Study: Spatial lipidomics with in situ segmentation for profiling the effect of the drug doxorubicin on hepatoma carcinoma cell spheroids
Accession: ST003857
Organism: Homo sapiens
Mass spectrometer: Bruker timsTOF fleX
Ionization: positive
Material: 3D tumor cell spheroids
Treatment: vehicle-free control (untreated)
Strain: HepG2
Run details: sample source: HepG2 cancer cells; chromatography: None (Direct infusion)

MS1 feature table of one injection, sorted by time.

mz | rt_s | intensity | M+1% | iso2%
273.036 | 703 | 1.1e4 | 17 | 2
706.529 | 704 | 9.3e3 | 41 | 10
734.559 | 704 | 7.4e3 | - | -
760.575 | 704 | 1.6e4 | 42 | 18
732.545 | 704 | 1.1e4 | 50 | -
758.559 | 704 | 5.6e3 | 42 | -
786.590 | 704 | 5.2e3 | 46 | -
782.557 | 704 | 9.3e3 | 52 | -
273.036 | 704 | 7.0e3 | - | -
754.526 | 704 | 5.6e3 | - | -
311.240 | 705 | 4.9e3 | 16 | -
756.541 | 705 | 4.8e3 | - | -
706.529 | 706 | 1.0e4 | 45 | 10
732.545 | 706 | 9.6e3 | 51 | -
273.036 | 706 | 6.8e3 | 18 | -
754.526 | 706 | 5.3e3 | 44 | -
728.511 | 706 | 5.3e3 | 48 | -
381.813 | 707 | 2.1e4 | - | -
273.036 | 707 | 1.5e4 | 19 | -
495.708 | 707 | 1.4e4 | - | -
360.701 | 707 | 7.8e3 | - | -
246.806 | 707 | 7.5e3 | - | -
364.811 | 707 | 6.9e3 | - | -
457.014 | 707 | 5.9e3 | - | -
610.610 | 707 | 4.9e3 | - | -
494.716 | 707 | 4.7e3 | - | -
786.591 | 707 | 5.8e3 | 48 | -
395.111 | 709 | 1.5e4 | 16 | 3
361.967 | 709 | 2.1e4 | 35 | 8
344.965 | 709 | 9.3e3 | 18 | -
273.036 | 709 | 2.7e4 | 17 | 3
357.973 | 709 | 8.7e3 | 29 | 18
375.983 | 709 | 5.3e3 | 24 | 10
273.036 | 710 | 2.5e4 | 15 | -
333.014 | 710 | 7.5e3 | 19 | -
184.070 | 710 | 1.7e4 | 7 | -
366.104 | 710 | 1.6e4 | - | -
283.057 | 710 | 8.6e3 | 28 | -
301.067 | 710 | 4.8e3 | 22 | -
457.014 | 711 | 7.8e3 | 10 | 3
